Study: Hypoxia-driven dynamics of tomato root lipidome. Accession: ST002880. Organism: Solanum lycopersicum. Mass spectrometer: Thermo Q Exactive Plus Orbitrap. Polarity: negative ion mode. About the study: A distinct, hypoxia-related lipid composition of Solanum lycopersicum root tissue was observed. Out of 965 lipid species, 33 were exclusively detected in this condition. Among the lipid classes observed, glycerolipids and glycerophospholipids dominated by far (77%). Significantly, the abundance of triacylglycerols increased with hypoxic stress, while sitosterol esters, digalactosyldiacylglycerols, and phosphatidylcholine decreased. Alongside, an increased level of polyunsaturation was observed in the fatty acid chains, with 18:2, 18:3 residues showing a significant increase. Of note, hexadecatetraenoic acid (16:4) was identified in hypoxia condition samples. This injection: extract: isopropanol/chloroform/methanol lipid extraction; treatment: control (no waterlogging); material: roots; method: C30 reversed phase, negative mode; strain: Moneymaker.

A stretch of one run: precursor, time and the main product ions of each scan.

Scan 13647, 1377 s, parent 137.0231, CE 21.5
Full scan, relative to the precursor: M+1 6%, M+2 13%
High: 93.033,137.023. Mid: 108.020.

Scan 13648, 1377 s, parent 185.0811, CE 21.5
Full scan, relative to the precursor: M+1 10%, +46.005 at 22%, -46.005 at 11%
High: 140.899,141.091,156.894,185.081. Mid: 123.080,125.095. Low: 76.931,97.065,127.888,138.890,141.904.

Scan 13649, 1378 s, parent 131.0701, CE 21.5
High: 87.044,113.925. Mid: 85.064,99.924,113.023,131.070. Low: 56.949,69.033,125.114.

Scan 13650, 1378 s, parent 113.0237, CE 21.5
High: 68.994.

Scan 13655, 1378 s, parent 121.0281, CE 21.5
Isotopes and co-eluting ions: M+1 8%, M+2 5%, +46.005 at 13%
High: 121.028. Low: 59.918,70.086,70.090,84.977,94.028.

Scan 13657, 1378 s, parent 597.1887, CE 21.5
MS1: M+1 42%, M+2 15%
High: 158.974. Mid: 100.932,112.984,115.919.

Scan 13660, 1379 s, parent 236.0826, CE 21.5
High: 176.024,178.040. Mid: 91.930,103.919,103.929,174.009,203.940,204.940,236.084. Low: 87.923,103.005,107.925,145.930,190.928.

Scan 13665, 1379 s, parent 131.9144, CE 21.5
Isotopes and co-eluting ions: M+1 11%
High: 115.919. Low: 99.924,100.932.

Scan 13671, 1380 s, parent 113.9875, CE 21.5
High: 68.994,69.998. Mid: 97.930,113.988. Low: 57.033,59.049.

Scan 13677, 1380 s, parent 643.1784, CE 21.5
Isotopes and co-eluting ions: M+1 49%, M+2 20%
High: 115.919,158.974. Mid: 100.932. Low: 66.065,66.068,258.125,336.728,631.669.

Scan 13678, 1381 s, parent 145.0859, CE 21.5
High: 115.919. Mid: 100.932. Low: 83.049,99.924,101.059,101.932,116.919,116.927,145.086.

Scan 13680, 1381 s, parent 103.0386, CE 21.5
High: 57.033,69.961. Mid: 59.049,100.924,103.039.

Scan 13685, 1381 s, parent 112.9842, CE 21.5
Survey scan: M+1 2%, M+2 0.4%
High: 68.994. Low: 112.984.

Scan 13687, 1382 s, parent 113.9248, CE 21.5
High: 68.994,69.998,113.925. Mid: 97.930.

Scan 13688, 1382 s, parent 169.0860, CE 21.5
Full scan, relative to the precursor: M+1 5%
High: 125.096. Mid: 169.086. Low: 71.049,83.049,97.065,125.059,141.091.

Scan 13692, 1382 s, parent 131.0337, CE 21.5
High: 87.044,113.925. Mid: 70.901,70.905,85.064,99.924,131.034. Low: 59.012,69.022,69.033.

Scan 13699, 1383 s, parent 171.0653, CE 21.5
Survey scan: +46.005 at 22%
High: 127.075. Mid: 71.076,71.081,71.085,109.064,127.111,171.066. Low: 63.953,83.049,111.080,113.024,126.952.

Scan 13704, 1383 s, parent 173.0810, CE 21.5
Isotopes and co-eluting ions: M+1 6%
High: 111.080,173.081. Mid: 129.878. Low: 59.012,99.924,100.932,111.044,112.083,115.919,116.927,127.112,129.055,129.091,145.085,155.071,155.886,156.894.

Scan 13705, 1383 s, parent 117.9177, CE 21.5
High: 99.924. Mid: 100.924,117.918. Low: 101.923.

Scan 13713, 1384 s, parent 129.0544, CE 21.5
High: 85.028,99.924. Mid: 84.937,101.023,129.054.

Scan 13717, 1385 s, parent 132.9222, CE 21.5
High: 115.919. Mid: 132.922. Low: 100.932,116.919.

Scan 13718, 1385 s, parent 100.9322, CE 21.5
High: 100.932. Low: 83.929.

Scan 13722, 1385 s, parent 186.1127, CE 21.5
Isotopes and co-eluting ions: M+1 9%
High: 125.096,186.113. Mid: 142.897,158.892. Low: 139.888,141.904,142.094,142.123,169.085.

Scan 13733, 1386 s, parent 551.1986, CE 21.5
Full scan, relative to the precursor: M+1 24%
High: 112.984. Low: 68.994.

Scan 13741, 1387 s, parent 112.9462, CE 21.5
High: 68.994.

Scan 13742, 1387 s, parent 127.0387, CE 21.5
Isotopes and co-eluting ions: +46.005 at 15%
High: 83.049,127.039. Mid: 63.958,71.012,84.943.

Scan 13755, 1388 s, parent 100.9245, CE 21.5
High: 100.932. Mid: 99.924,100.925. Low: 101.023.

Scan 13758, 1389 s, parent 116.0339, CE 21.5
High: 99.924. Low: 73.028,98.023,100.924.

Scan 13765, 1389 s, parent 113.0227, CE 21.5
High: 68.994.

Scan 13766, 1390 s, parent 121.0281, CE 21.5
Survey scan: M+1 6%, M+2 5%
High: 121.028. Mid: 70.130. Low: 60.365,78.376,94.028,97.268,100.246,100.338.

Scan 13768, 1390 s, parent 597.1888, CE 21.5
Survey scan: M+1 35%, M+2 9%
High: 158.974. Mid: 100.932,112.984,115.919. Low: 182.931,332.760.

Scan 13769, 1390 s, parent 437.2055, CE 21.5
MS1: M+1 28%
High: 112.984. Mid: 68.994. Low: 57.891,75.068,196.058,264.967,336.151.

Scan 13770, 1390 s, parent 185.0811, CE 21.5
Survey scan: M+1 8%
High: 141.091,156.894,185.081. Mid: 123.081,125.096,140.899. Low: 59.012,87.061,113.096,138.890.

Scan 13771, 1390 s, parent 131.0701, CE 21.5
High: 87.044,113.925,131.070. Mid: 69.033,71.064,85.064,99.924. Low: 76.883.

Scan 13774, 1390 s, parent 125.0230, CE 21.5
High: 70.056,125.023. Mid: 96.959. Low: 61.039,97.028.

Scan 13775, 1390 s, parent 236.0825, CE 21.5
High: 176.024,178.040. Mid: 91.930,103.919,107.925,133.977,174.009,204.939,236.083. Low: 87.999,90.082,112.984,135.993,166.009.

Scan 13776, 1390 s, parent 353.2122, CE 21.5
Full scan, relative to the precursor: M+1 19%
High: 353.212. Low: 181.217,277.883,293.072.

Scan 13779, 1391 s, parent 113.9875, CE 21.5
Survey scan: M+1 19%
High: 68.994,69.998. Mid: 113.988. Low: 57.033,59.049,97.930.

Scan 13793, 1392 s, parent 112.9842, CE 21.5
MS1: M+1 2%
High: 68.994. Low: 112.984.

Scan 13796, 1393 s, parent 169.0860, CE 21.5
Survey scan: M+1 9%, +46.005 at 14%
High: 125.096. Mid: 169.086. Low: 71.048,83.049,97.064,123.080,125.059.

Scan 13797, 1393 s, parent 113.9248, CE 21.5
High: 68.994,69.998,113.925. Low: 97.930.

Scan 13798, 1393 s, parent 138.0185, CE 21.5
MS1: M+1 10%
High: 138.018. Low: 66.901,94.028,108.020,111.007.

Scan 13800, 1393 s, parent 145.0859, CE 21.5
High: 115.919. Mid: 100.932. Low: 83.049,99.080,99.924,101.059,101.932,116.919,116.927,145.086.

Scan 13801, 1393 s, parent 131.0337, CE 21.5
High: 87.044,113.925,131.034. Mid: 85.064,99.924. Low: 98.021.

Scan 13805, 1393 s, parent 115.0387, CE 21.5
High: 68.994,99.924. Mid: 97.930. Low: 59.012,71.012.

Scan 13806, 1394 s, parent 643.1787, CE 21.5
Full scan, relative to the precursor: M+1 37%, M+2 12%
High: 115.919,158.975. Mid: 100.932. Low: 50.953,71.940,107.007,151.046,165.192,264.177,351.051,352.137,428.314.

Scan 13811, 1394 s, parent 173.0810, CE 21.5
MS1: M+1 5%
High: 111.080,173.081. Mid: 129.878. Low: 59.012,99.924,111.044,112.083,115.919,116.927,127.112,129.054,129.091,156.894.

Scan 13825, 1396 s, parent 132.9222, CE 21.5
High: 115.919. Mid: 132.922. Low: 100.932,116.919.

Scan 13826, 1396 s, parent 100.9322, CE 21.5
High: 100.932. Mid: 99.924,100.925. Low: 100.903,100.966.

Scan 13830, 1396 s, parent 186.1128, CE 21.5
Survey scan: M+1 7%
High: 125.096,186.113. Mid: 142.897,158.892. Low: 59.012,139.888.

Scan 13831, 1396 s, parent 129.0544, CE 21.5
High: 85.028. Mid: 99.924,101.023,129.054.

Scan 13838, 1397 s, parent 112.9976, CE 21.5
High: 68.994.

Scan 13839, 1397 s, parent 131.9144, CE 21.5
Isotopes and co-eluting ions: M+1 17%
High: 115.919. Low: 71.080,99.924,100.932.

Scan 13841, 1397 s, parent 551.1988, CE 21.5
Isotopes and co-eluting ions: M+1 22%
High: 112.984. Low: 68.994.

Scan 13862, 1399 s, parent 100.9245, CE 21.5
High: 100.925. Low: 57.033.

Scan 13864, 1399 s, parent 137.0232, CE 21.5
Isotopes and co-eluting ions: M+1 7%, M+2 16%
High: 93.033,137.023. Mid: 108.020. Low: 54.938.

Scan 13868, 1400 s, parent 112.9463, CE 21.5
High: 68.994.

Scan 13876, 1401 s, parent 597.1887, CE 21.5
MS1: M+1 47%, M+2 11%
High: 158.974. Mid: 100.932,112.984,115.919.

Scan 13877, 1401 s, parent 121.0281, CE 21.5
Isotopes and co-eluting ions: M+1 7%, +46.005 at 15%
High: 121.028. Low: 70.964,76.086,94.028,118.120.

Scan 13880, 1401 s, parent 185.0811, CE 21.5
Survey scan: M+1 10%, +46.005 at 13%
High: 140.899,141.091,156.894,185.081. Mid: 123.080,125.096. Low: 97.064,113.059,127.888,138.890,139.888,141.904,167.070.
